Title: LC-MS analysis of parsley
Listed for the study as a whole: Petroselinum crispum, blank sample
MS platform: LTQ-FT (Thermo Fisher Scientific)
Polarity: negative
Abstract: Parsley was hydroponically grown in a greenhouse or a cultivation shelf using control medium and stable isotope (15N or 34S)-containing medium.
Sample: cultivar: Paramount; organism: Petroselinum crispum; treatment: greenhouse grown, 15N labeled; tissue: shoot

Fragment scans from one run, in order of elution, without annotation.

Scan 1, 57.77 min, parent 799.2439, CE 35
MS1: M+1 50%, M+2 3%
strong (> 20 %)	593.2192,755.1644
weak (≤ 20 %)	401.3732,563.1666,575.1438,587.1849,605.3043,631.1860,637.0016,722.7065,737.2690,754.4785,781.1506

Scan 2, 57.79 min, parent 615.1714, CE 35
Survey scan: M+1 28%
strong (> 20 %)	427.2394,451.2761,469.1908,471.1417,513.2045,553.1533
weak (≤ 20 %)	307.1241,325.1063,349.1629,389.2591,425.1550,453.2303,509.2665,543.2040,555.0192,570.7010,571.3392

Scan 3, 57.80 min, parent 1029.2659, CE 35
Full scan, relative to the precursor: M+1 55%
strong (> 20 %)	985.2275
weak (≤ 20 %)	984.5923

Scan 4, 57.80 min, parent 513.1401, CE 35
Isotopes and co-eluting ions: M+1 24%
strong (> 20 %)	163.1105,164.0343,349.1604,350.1917,470.2066
weak (≤ 20 %)	145.0368,187.9254,325.1403,326.2352,469.3738,492.1963,496.2331

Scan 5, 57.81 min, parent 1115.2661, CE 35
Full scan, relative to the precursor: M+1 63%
strong (> 20 %)	1027.2013
weak (≤ 20 %)	1070.4935,1071.1465,1097.1134

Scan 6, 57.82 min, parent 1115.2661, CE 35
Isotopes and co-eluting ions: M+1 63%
strong (> 20 %)	1028.2556,1071.9954
weak (≤ 20 %)	1027.6052,1030.1648,1093.9609

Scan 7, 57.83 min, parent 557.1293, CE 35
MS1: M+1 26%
strong (> 20 %)	513.1153
weak (≤ 20 %)	349.2878,471.2465

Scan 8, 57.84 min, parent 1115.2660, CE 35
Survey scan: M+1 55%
strong (> 20 %)	1027.0505
weak (≤ 20 %)	985.1021,1028.8281,1070.7283,1071.3955

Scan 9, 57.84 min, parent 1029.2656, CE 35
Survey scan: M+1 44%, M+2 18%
strong (> 20 %)	985.1338

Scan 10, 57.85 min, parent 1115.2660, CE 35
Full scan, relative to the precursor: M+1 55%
strong (> 20 %)	1028.1404
weak (≤ 20 %)	864.0409,1026.9402,1071.9724,1098.7966

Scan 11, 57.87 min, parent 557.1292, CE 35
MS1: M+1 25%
strong (> 20 %)	513.0833
weak (≤ 20 %)	349.1758,471.1530

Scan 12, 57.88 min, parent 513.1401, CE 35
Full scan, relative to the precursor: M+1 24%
strong (> 20 %)	163.0333,349.1348,469.2940
weak (≤ 20 %)	325.2296,367.1083

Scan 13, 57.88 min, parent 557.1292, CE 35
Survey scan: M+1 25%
strong (> 20 %)	513.1237
weak (≤ 20 %)	471.1856,514.0493

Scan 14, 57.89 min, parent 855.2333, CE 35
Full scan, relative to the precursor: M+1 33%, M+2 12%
strong (> 20 %)	811.0496
weak (≤ 20 %)	323.3945,335.1796,560.7424,587.1728,605.2802,631.1227,679.0678,767.1556,769.0807,778.4631,831.4055,837.2688

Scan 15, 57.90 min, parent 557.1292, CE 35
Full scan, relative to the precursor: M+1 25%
strong (> 20 %)	514.2585,515.1238
weak (≤ 20 %)	397.1212,415.2922,457.2520,473.1844,513.4142

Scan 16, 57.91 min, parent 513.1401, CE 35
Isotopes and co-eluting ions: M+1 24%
strong (> 20 %)	162.9532,349.1216,469.1842
weak (≤ 20 %)	325.2055,367.0203

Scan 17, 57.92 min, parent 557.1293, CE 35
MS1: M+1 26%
strong (> 20 %)	513.1107
weak (≤ 20 %)	514.2226

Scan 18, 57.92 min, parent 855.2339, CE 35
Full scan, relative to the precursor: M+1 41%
strong (> 20 %)	811.0897
weak (≤ 20 %)	587.0325,679.3606,689.3959,767.1530,769.1234,805.2521,824.8797,837.3121

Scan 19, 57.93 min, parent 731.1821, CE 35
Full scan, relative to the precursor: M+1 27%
strong (> 20 %)	545.1765,686.3463,687.3069,713.5489
weak (≤ 20 %)	329.1852,373.2050,399.1659,400.3198,553.5667,555.1813,563.2529,579.2512,587.1553,605.2654,613.4581,701.2147,708.9763,712.3369

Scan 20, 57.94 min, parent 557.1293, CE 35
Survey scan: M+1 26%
strong (> 20 %)	514.1234,515.1382
weak (≤ 20 %)	397.1443,415.2416,457.1522,471.1898,472.2775,473.1854,499.2092,513.2862

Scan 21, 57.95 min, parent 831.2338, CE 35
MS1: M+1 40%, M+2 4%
strong (> 20 %)	787.1506
weak (≤ 20 %)	654.4659,655.4426,812.8762

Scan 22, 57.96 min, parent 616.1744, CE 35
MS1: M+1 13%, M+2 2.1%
strong (> 20 %)	427.2682,428.2865,452.1848,469.3445,470.1774,471.0988,472.2273,510.2684,514.1948,554.1666
weak (≤ 20 %)	307.2474,308.1810,326.1947,349.2614,350.2641,426.2386,543.5579,572.1481

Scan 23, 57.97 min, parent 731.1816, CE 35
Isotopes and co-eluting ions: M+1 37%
strong (> 20 %)	330.3304,399.1830,400.2502,413.2441,417.3669,539.0591,545.2537,563.1876,684.2134,686.6089,687.4169,712.6725,713.4070
weak (≤ 20 %)	519.2974,579.3695,671.3434,701.3708,709.1196

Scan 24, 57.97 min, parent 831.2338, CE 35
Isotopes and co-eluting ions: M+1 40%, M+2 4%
strong (> 20 %)	655.5696,788.1541
weak (≤ 20 %)	381.1699,571.4151,608.2708,637.3992,651.3925,654.5410,656.6343,683.4962,745.9608,769.6494,785.8426,786.5018,790.4344,809.7382,813.5654,814.5599

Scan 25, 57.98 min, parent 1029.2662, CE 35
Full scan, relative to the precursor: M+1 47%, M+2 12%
strong (> 20 %)	986.1008
weak (≤ 20 %)	853.3517

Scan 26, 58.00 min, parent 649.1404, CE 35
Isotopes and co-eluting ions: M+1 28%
strong (> 20 %)	605.3007
weak (≤ 20 %)	257.1273,274.3402,275.0799,373.2682,546.1765,547.2148,587.1158,588.2872,604.5513,631.1927

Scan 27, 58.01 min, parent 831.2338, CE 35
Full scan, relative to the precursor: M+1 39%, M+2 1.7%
strong (> 20 %)	787.1821
weak (≤ 20 %)	492.9935,637.4749,654.4718,655.5208,660.6212,809.2731,813.1237

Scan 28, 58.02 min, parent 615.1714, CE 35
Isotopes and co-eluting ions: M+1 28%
strong (> 20 %)	428.2751,452.1448,469.1672,470.1949,471.2667,472.2025,510.3535,514.2200
weak (≤ 20 %)	307.1871,308.1873,350.2175,426.2310,427.2726,451.0112,513.0885,543.6972,554.1645,572.1165

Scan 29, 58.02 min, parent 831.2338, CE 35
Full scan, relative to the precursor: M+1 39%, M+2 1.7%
strong (> 20 %)	789.2059
weak (≤ 20 %)	587.3683,800.9050

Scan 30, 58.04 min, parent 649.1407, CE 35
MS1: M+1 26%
strong (> 20 %)	275.1493,604.7388,605.3452
weak (≤ 20 %)	257.0624,274.2536,373.2047,545.3214,546.3237,547.2640,563.1133,588.2783,617.3376,627.3363,630.2446,631.2825

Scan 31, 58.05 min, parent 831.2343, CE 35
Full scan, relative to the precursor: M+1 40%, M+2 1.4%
strong (> 20 %)	789.2205
weak (≤ 20 %)	605.2341,788.3065,814.6270,815.3441

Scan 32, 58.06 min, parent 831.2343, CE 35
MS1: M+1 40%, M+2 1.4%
strong (> 20 %)	655.5911,788.1752,813.8043
weak (≤ 20 %)	475.4600,507.4351,546.1538,607.3641,608.4577,637.5134,654.8867,656.4327,669.5827,727.6534,746.3307,769.4911,785.8359,800.3010,814.4716

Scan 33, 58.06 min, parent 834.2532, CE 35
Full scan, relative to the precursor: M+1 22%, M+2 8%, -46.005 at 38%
strong (> 20 %)	789.5641,790.3382
weak (≤ 20 %)	515.1402,545.1451,546.3765,655.3656,657.5635,690.3569,742.1190,748.2282,772.4495,792.3616,801.8195,811.7821,815.4783,816.1867

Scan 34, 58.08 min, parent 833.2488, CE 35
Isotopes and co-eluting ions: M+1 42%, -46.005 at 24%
strong (> 20 %)	790.2007
weak (≤ 20 %)	607.3369,657.5001,811.9879

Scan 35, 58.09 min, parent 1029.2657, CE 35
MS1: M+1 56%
strong (> 20 %)	986.0671
weak (≤ 20 %)	865.3921,944.2576,1008.4834

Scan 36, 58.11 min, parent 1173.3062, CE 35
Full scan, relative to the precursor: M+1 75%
strong (> 20 %)	1129.6885,1130.2986
weak (≤ 20 %)	469.2107,1155.3933

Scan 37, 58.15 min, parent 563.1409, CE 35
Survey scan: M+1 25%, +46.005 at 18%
strong (> 20 %)	269.0591
weak (≤ 20 %)	311.1093,431.3104,443.0912

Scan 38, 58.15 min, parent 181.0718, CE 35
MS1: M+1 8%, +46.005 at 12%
strong (> 20 %)	89.0077,100.9679,118.9769,163.0004
weak (≤ 20 %)	59.0033,70.9833,73.0189,84.9841,113.0004,115.0521,130.9531,143.0435,148.9757,160.9880

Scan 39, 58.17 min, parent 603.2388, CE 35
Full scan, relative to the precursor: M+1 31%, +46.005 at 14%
strong (> 20 %)	559.2536
weak (≤ 20 %)	513.2700,531.1793,541.2951,584.6771,585.3082

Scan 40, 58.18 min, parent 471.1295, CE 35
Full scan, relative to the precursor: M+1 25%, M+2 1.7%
strong (> 20 %)	163.0173,307.1449,427.1681
weak (≤ 20 %)	145.0295,145.9627,325.2147,350.2202,452.9377

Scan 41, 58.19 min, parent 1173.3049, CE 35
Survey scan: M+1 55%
strong (> 20 %)	1130.1802
weak (≤ 20 %)	1088.3027

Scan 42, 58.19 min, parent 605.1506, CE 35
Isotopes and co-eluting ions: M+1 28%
strong (> 20 %)	269.0942,270.0384,474.2411,546.1811,564.3047
weak (≤ 20 %)	311.0004,312.2277,444.1068,456.0064,473.2144,545.1308,561.3354,562.5283,563.4462,587.4887,588.2222

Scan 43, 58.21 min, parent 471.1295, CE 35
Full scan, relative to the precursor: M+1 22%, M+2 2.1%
strong (> 20 %)	163.0529,307.1602,325.1240,427.2540
weak (≤ 20 %)	145.0699,289.1755,349.2747,350.0681,453.1531

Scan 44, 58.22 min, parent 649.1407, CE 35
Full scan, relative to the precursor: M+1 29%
strong (> 20 %)	606.2028,632.2589
weak (≤ 20 %)	212.9357,275.0854,346.3506,505.4562,518.5014,529.2097,530.1234,562.2952,564.1859,570.2207,589.5301,590.4716,600.4698,603.6075,607.2878,628.0387

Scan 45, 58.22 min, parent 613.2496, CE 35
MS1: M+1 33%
strong (> 20 %)	497.4415,527.1604,569.1375,590.9381,595.2560
weak (≤ 20 %)	449.0174,455.1834,509.4861,511.4533,523.1230,525.0367,526.3673,546.3625,567.2180,571.0210,591.7990,593.1139,598.3532

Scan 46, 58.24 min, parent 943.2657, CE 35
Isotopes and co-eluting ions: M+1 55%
strong (> 20 %)	635.2883,779.1430,898.9590
weak (≤ 20 %)	307.1494,309.0657,325.1976,327.1733,351.0908,427.3152,453.2395,471.1907,573.0824,617.0552,785.2236,823.0237,863.2728,913.4094,925.2689

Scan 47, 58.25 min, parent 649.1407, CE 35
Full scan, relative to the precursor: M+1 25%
strong (> 20 %)	275.1858,605.4069,606.2134
weak (≤ 20 %)	212.1091,284.2045,314.0841,373.1710,487.3268,505.3411,520.1085,548.0983,561.9432,564.1621,572.6311,577.0893,587.1890,613.9596,632.2444

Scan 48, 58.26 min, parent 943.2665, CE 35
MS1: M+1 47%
strong (> 20 %)	779.0476,899.1367
weak (≤ 20 %)	291.1994,307.1472,325.1690,327.2466,427.2866,453.3109,471.0854,507.3419,525.5924,573.2437,605.2800,617.1033,635.1111,925.0435

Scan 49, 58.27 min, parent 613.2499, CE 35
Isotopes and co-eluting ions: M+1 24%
strong (> 20 %)	497.5030,527.1518,569.0645,591.2515,595.2488
weak (≤ 20 %)	269.1843,293.2816,455.3688,458.8235,489.4126,509.4224,526.0720,533.5533,553.5464,567.0170,569.8304,571.2268,581.1887

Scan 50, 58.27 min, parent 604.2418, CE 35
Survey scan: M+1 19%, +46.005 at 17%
strong (> 20 %)	269.1533,560.3607,586.2155
weak (≤ 20 %)	473.2473,514.3912,531.3189,532.2040,542.2930,559.5903,563.2457

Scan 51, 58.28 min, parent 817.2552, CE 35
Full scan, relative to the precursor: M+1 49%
strong (> 20 %)	284.0944,299.1819,545.4107,603.2374,617.2296,635.0543,640.6282,770.8810,773.2715,794.7941,799.3967
weak (≤ 20 %)	563.3339,575.3812,587.2048,654.2561,713.2725,753.1064,775.2350

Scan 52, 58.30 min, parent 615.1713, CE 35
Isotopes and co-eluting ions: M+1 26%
strong (> 20 %)	427.1616,469.1960,471.1168,513.1561
weak (≤ 20 %)	307.2160,325.1553,349.1586,389.2228,425.1613,451.1407,509.1906,553.0883,571.2442

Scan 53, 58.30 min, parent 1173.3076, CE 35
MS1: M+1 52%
strong (> 20 %)	1129.1243
weak (≤ 20 %)	1087.1116

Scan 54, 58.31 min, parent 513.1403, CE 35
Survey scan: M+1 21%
strong (> 20 %)	163.0215,349.0452,350.1641,470.2206
weak (≤ 20 %)	164.0726,325.1372,326.2562,347.2925,367.1288,410.1850,469.1525,492.1811,496.4034

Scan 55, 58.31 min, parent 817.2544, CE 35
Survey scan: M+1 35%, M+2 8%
strong (> 20 %)	284.1360,299.2266,545.2067,603.2482,617.3155,635.1387,641.4647,773.2300,795.1295,799.3532
weak (≤ 20 %)	269.1289,546.9764,553.4500,562.9064,587.2080,619.1904,653.1849,667.1609

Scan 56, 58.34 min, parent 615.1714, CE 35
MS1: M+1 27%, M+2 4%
strong (> 20 %)	427.2289,469.1481,471.1122,513.1731
weak (≤ 20 %)	307.2330,325.1648,349.2627,389.3327,425.2699,451.1128,509.2320,543.3296,553.2628,571.1751

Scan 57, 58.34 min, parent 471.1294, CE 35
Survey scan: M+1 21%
strong (> 20 %)	163.0334,164.1065,307.1379,308.2070,325.1440,326.1850,428.1740
weak (≤ 20 %)	145.0300,146.0339,269.2482,427.0551,454.3427

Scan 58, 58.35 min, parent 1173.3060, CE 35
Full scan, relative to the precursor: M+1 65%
strong (> 20 %)	1129.1307
weak (≤ 20 %)	985.1069,1155.1538

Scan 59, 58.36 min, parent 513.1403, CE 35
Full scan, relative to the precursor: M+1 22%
strong (> 20 %)	163.0277,164.0543,349.1373,350.1314,469.4938,470.2387,491.9961
weak (≤ 20 %)	187.1093,325.0074,326.0423,347.3948,367.2031,368.2884,424.2900,482.0927,486.2569,495.4577,496.2859

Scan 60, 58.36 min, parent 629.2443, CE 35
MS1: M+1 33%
strong (> 20 %)	585.3015

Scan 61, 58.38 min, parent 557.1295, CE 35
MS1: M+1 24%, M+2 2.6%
strong (> 20 %)	513.1216
weak (≤ 20 %)	471.1548

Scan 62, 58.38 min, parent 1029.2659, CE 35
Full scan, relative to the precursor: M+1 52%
strong (> 20 %)	985.1178
weak (≤ 20 %)	291.1003

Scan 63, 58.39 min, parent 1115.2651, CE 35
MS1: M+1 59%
strong (> 20 %)	1027.2324,1070.9489
weak (≤ 20 %)	863.1068,985.2321,1026.5337,1029.1057

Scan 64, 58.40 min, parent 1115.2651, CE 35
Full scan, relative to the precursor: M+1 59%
strong (> 20 %)	1027.5570,1028.2053,1071.8857
weak (≤ 20 %)	864.0973,966.3214

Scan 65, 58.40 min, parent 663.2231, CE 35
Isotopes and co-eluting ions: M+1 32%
strong (> 20 %)	587.2150,631.1674
weak (≤ 20 %)	545.1262,619.0391,645.2256

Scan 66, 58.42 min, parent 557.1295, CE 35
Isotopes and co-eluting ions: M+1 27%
strong (> 20 %)	513.1529
weak (≤ 20 %)	349.2095,471.1301,535.0567

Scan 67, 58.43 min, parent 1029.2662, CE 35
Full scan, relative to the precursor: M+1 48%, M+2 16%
strong (> 20 %)	985.1194

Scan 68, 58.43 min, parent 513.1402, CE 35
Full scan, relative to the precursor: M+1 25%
strong (> 20 %)	163.0312,349.1269,469.1175
weak (≤ 20 %)	325.2305,367.2236,495.1937

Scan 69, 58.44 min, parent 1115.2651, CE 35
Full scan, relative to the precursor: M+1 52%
strong (> 20 %)	1027.1472,1070.9678
weak (≤ 20 %)	863.1549

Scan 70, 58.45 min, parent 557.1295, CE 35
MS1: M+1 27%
strong (> 20 %)	513.1539
weak (≤ 20 %)	471.1256,514.1926,535.2252

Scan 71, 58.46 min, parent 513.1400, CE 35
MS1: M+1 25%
strong (> 20 %)	162.9834,349.1013,469.1844
weak (≤ 20 %)	325.1852,367.2137,495.2162

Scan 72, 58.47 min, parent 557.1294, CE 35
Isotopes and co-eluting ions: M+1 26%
strong (> 20 %)	513.1340,514.1461
weak (≤ 20 %)	349.1519,471.2234,535.3528

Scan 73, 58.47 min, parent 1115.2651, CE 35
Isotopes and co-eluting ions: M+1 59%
strong (> 20 %)	1027.5681,1028.2268,1071.9375
weak (≤ 20 %)	985.4688,1097.6443

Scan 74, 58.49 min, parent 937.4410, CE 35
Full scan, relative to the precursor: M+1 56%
strong (> 20 %)	337.1946,573.1660,849.3498,893.3536,919.4194
weak (≤ 20 %)	303.2894,319.1844,363.2043,555.3373,599.3157,661.2219,687.2677,705.3199,775.3269,805.2308,831.4117,875.4069
